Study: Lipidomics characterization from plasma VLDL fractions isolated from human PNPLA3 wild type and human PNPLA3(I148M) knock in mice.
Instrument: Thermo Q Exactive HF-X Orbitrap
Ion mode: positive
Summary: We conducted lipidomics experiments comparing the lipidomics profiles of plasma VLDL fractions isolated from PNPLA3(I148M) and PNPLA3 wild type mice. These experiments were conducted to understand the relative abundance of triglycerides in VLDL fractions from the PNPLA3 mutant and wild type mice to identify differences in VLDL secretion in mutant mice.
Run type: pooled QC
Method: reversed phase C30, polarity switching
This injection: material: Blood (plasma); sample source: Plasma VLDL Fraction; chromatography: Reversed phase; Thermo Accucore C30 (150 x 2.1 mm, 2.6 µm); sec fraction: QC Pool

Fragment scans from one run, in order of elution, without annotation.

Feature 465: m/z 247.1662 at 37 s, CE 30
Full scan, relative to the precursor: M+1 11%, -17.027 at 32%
123.0120 6
124.0868 100
212.7794 7
212.7892 32
212.8030 10
225.8937 6

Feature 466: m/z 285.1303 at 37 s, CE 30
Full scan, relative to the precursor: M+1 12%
59.0690 44
63.9916 46
90.0538 39
97.0763 79
108.8751 37
118.8864 40
118.9623 42
166.9456 44
231.0471 43
243.0832 66
285.1303 100

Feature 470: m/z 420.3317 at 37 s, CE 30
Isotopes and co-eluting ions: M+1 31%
57.0705 11
61.9707 13
75.9726 11
95.0152 10
100.1057 10
171.1376 63
211.8873 100
285.7144 12

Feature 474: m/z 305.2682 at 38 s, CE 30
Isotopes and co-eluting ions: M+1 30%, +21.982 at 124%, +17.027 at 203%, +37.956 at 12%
57.0705 49
59.9237 33
72.0934 36
88.0393 35
89.0601 100
148.0233 43
152.9740 38
239.2739 38
301.9508 39

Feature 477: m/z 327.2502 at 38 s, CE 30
89.0600 81
110.9858 19
124.0209 18
133.0855 40
136.9378 17
205.8532 17
244.7321 20
295.9199 19
327.2499 100

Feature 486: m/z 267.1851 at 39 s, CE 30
54.0395 27
94.9820 25
98.9845 52
133.0350 30
161.9971 63
166.0647 29
183.0913 66
249.1486 33
267.1854 100

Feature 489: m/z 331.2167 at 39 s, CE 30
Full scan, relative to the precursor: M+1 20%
52.9576 12
64.9612 17
200.0893 16
287.8831 13
293.1908 15
331.2162 100

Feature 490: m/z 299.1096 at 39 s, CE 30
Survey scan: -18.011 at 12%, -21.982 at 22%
50.9930 81
51.0224 78
58.9446 84
125.9032 84
138.8239 92
146.1164 100
205.9738 85
260.7775 94

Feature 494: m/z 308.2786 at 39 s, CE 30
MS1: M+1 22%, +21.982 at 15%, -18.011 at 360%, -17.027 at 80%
89.0602 19
94.8617 15
117.1147 15
171.9047 14
178.8871 18
211.9207 100
211.9339 31
302.7027 16

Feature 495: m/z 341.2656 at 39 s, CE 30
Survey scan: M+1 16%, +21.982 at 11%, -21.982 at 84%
92.0240 11
189.0978 11
198.0194 10
211.8994 100
341.2661 40

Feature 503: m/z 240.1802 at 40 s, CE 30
59.5962 22
73.0288 25
89.0600 35
171.6737 23
184.5067 20
195.1225 31
207.6264 23
213.4942 100
213.5067 35

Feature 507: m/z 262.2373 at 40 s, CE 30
69.8796 15
74.0608 16
90.9770 32
126.0013 16
182.9680 17
194.2375 13
204.8787 14
212.0392 100
216.2677 15
262.2374 74

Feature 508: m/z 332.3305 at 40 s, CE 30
91.0547 14
100.1236 10
123.1666 8
149.0594 100
214.0741 45
289.7402 10
332.3301 35

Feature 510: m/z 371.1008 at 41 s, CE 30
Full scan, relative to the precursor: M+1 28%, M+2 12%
51.0378 33
55.0508 32
60.0454 34
73.0473 63
80.0794 36
89.0600 100
91.0578 67
133.0857 54
165.2109 39
259.1665 38
285.0091 56

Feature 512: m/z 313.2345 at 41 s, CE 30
82.9912 24
91.0545 28
192.9864 24
252.7230 27
269.9274 26
313.2339 100

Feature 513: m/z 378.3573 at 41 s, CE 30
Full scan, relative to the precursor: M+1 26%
63.9962 63
118.8495 66
136.1779 62
215.1606 61
229.9781 63
337.1042 100

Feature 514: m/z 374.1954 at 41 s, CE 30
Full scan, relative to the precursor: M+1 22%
51.4116 12
54.6178 12
57.3623 15
59.4121 12
60.0816 12
64.3300 12
67.1970 16
71.6827 12
93.5829 13
111.1754 16
120.7709 14
128.1612 13
187.4782 11
211.5800 29
211.5921 100
219.4115 14
302.5536 30
302.5707 15

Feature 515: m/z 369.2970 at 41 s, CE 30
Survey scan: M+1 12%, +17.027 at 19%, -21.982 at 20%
54.9940 20
83.9259 17
211.1812 94
211.1942 100
219.7847 15
369.2965 40

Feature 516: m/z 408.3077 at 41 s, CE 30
89.0600 100
133.0854 42
161.9278 23
195.1220 46

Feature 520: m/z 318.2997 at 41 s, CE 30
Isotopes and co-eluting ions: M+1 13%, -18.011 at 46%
76.9253 32
117.1092 33
123.1512 34
198.1734 36
202.9937 37
318.2997 100

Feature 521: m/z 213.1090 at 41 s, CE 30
66.0611 45
88.0762 58
94.9218 44
121.8744 46
127.8984 51
162.9912 57
213.1090 100

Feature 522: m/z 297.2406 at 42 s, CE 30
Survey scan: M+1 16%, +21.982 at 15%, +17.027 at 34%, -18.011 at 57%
51.5322 24
52.0972 26
61.2602 22
67.6119 26
73.0172 23
73.0484 26
78.9290 23
84.6644 22
115.3713 26
190.3834 27
214.2914 100

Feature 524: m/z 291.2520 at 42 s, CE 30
89.0600 33
127.8350 16
156.2036 14
211.9711 39
211.9838 100
235.7874 14
244.9232 15

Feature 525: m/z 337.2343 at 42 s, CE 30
85.9414 91
99.9682 71
106.1024 83
126.0778 100

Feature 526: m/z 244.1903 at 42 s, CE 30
59.9206 8
122.8649 9
124.0474 9
127.8400 9
133.9448 10
211.0661 100
226.1799 10

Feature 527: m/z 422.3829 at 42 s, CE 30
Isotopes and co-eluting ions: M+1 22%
60.9071 81
68.9597 85
104.8514 83
112.0880 84
151.0554 77
213.1350 87
253.0428 78
305.1715 92
320.3034 100
347.2935 89
368.7133 100

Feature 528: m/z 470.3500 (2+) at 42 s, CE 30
75.4714 23
76.7352 26
89.0602 28
110.9385 26
124.2344 25
130.5272 24
182.7159 26
183.2790 23
183.2896 25
191.7653 25
214.2944 100
255.3770 25
287.7233 25
302.5530 28
314.5589 26
691.2927 26
703.7001 27
788.7356 26

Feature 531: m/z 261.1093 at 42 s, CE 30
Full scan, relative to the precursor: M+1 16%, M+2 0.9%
61.9542 3
78.0051 3
79.9358 3
186.1326 4
190.9307 3
197.1108 4
211.9748 25
261.1091 100

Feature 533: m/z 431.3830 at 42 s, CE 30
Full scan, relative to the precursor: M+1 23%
58.9602 22
61.9418 22
70.0133 21
106.0714 19
133.1544 25
139.0250 26
197.1947 28
214.1345 100
227.1854 22
279.3221 24
357.9414 22
361.4152 24
404.0560 25
427.7312 24

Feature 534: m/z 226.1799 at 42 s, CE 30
53.0364 37
59.0448 41
84.9603 71
114.9563 47
124.9179 41
126.8412 40
143.9587 59
143.9966 73
159.0551 43
161.9693 62
162.0070 82
195.1222 55
226.1798 100

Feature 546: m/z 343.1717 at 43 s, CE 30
104.0844 25
104.1341 26
105.0336 62
163.0749 100
284.8525 28

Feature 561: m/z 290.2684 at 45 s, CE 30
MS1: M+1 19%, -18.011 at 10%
61.9835 6
122.0814 7
242.2471 29
260.2661 6
290.2683 100

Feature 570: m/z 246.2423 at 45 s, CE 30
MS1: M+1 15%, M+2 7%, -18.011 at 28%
108.1205 4
121.9097 5
133.9133 5
175.8545 4
246.2422 100

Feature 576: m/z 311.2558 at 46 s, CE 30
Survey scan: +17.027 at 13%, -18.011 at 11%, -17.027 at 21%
57.3610 36
62.5681 36
73.0484 40
79.7943 30
98.7442 35
112.7265 34
114.6160 35
123.3060 38
154.5057 44
155.0093 41
214.2925 100
214.3043 76
258.4550 33
287.2851 41
302.5608 56

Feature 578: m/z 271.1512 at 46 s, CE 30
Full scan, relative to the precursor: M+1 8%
58.8976 11
82.8670 11
134.1718 12
154.0598 14
171.1581 14
196.7708 12
211.9913 100
271.1509 86

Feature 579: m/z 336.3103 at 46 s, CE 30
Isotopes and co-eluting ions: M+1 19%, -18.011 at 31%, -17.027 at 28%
89.0600 100
93.1126 35
93.8743 34
151.0960 47
179.1500 38
245.2479 36
312.2386 33

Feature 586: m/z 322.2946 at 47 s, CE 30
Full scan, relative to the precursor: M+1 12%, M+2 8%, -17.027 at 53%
51.9838 9
89.0603 22
112.1497 8
181.9513 9
203.0469 8
211.0391 100
223.0266 9
226.2619 9
271.8059 9

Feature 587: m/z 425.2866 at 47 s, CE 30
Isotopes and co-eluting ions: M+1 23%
54.0224 11
69.0299 14
69.0793 11
214.8868 35
425.2861 100

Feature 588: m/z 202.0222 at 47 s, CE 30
64.0543 13
66.9553 11
167.1064 19
179.0060 100

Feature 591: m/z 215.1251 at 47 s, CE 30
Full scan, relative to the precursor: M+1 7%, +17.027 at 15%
52.1886 7
52.2809 8
53.3065 7
56.8514 7
56.8793 7
56.9025 7
61.7388 8
65.2643 7
95.8437 8
100.4382 7
110.2953 7
117.2150 8
121.2582 8
125.3497 7
134.0432 7
211.6428 75
215.1250 100

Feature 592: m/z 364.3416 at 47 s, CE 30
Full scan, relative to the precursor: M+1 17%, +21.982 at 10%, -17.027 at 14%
89.0599 100
92.9768 42
109.9585 43
141.1006 44
151.0967 54
175.1106 46
252.2191 42
304.3452 42
332.1761 44
334.7490 48

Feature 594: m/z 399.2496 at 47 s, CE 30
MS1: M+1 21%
50.9803 87
57.9959 100
64.0299 78
92.0254 78
134.8979 96
158.1151 73
160.0226 80
165.8132 76
238.8408 95
286.2714 97
334.8414 89

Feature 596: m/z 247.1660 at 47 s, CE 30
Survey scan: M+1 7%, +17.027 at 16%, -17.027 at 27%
89.9776 7
124.0869 100
173.0023 8
189.9453 7
201.0415 7
214.0107 9
214.0216 35

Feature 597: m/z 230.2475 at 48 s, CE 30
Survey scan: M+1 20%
72.2114 12
85.2615 11
95.3702 11
119.1868 11
126.2389 10
160.5989 12
213.6310 39
213.6437 26
221.2320 12
230.2472 100

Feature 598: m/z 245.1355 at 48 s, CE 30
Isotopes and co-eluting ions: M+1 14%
97.9375 3
123.0991 19
195.1773 4
204.0124 4
212.2023 26
212.2146 6
219.1845 4
245.1354 100

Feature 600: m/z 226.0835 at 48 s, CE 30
59.0821 44
89.0602 73
143.9969 100
152.9883 53
161.9693 71
180.1743 97

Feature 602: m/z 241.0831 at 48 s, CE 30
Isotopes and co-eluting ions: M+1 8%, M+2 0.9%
181.0256 100

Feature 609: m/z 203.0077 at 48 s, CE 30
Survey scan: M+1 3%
56.9380 17
80.9575 18
203.0074 100

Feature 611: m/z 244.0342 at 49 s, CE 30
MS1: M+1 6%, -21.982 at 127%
54.0188 2
155.1349 2
203.0075 100

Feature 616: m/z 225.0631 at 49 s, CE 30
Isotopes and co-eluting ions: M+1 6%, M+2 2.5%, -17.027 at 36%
84.1112 72
122.0072 77
148.0583 80
197.9509 72
201.8980 100

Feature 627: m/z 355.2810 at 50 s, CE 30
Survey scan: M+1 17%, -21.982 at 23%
50.9059 9
54.9838 10
69.0635 9
73.0473 9
90.9138 10
136.8740 9
159.9196 10
199.0859 9
224.1646 9
351.9745 9
355.2805 100

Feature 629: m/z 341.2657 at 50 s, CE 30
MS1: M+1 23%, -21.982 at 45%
57.0006 10
101.0259 8
101.1054 10
151.9098 9
210.7826 23
210.7946 100
230.2685 9
270.2993 9
341.2653 89

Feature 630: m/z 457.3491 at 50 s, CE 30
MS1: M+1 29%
79.0703 8
95.9216 10
121.9255 9
129.8734 10
141.0256 10
204.2434 9
210.7816 29
210.8044 11
407.2346 12
457.3487 100

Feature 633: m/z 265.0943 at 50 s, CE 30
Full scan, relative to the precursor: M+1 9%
85.0764 100
128.9525 8
211.2635 13
223.9766 15

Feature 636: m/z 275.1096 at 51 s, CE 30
114.9879 12
159.8041 11
212.9668 21
212.9918 10
215.0886 44
275.1096 100

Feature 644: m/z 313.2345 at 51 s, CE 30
67.9468 10
80.9482 13
91.0547 16
105.8938 10
115.1029 10
127.9938 10
210.9983 20
211.0104 100
217.7951 11
275.9138 11
306.9357 12
313.2342 92

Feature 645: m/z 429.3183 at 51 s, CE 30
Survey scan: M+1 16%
50.0379 11
148.1097 10
239.0693 10
429.3177 100

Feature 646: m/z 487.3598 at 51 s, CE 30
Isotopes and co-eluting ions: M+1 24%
50.9323 9
65.9968 8
86.0054 9
120.8592 8
125.9751 8
140.0072 9
229.2609 7
253.7506 8
424.0287 9
487.3600 100

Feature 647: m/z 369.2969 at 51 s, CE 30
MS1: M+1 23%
183.9081 9
292.7317 8
369.2965 100

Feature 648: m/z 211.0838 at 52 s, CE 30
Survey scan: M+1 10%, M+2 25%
52.9687 36
53.0450 29
82.9454 50
106.0355 32
128.0192 60
128.1474 29
129.8279 30
147.0501 41
149.0595 83
211.0829 100

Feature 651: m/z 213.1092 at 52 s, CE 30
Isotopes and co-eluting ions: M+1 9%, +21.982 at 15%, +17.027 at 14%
85.9984 6
88.0760 6
89.0601 6
91.9190 6
92.8604 5
130.0689 5
171.0622 8
196.0636 18
213.1093 100

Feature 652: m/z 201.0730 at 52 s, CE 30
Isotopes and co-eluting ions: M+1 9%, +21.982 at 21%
73.9939 5
140.9254 6
146.8513 5
201.0731 100

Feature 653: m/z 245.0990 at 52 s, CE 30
70.0486 4
71.9373 4
76.9921 4
203.0078 40
204.0110 100
213.9838 8
213.9952 22
245.0991 78

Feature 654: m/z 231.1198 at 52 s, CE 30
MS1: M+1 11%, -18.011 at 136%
70.9647 6
77.9923 7
97.0621 6
102.9773 5
125.1135 5
140.1524 6
150.1822 5
171.0623 90
213.9810 13
226.9652 6
231.1197 100

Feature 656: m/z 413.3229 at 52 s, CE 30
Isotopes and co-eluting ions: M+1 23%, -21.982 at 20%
80.9481 6
183.1129 7
214.9160 13
214.9276 23
235.9415 7
332.8572 7
337.7608 6
355.0912 7
413.3227 100

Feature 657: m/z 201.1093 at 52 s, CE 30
77.9023 3
96.0368 3
201.1093 100

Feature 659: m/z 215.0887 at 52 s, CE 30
51.9265 5
96.9979 5
116.8637 6
211.9825 38
215.0887 100

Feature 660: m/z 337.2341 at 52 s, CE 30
63.0906 34
81.0478 34
95.1103 29
100.8577 31
150.9925 31
211.9451 42
211.9598 100
211.9775 56
230.2704 29
337.2350 41

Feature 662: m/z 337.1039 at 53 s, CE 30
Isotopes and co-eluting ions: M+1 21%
52.9552 4
80.9483 4
103.9261 3
136.9464 4
143.8635 4
213.2720 24
216.0784 4
262.1710 3
337.1037 100

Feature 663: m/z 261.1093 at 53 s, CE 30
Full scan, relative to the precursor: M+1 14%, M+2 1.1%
161.8286 2
212.9934 10
261.1096 100

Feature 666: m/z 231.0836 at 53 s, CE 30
60.0508 4
68.8886 4
69.9864 3
110.9740 4
130.9201 4
155.8830 4
171.0624 100
213.9915 14
225.1557 4
231.0829 36

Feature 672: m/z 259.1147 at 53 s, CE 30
58.9212 5
58.9679 5
76.9871 7
134.0501 5
153.9929 5
199.0574 7
218.0453 14
259.1148 100

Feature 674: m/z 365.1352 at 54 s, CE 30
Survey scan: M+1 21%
106.9589 7
126.1027 7
132.0252 10
243.0987 13
365.1352 100

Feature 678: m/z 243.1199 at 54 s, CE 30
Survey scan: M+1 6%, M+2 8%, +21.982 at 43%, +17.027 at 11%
183.0303 7
224.2759 5
243.1198 100
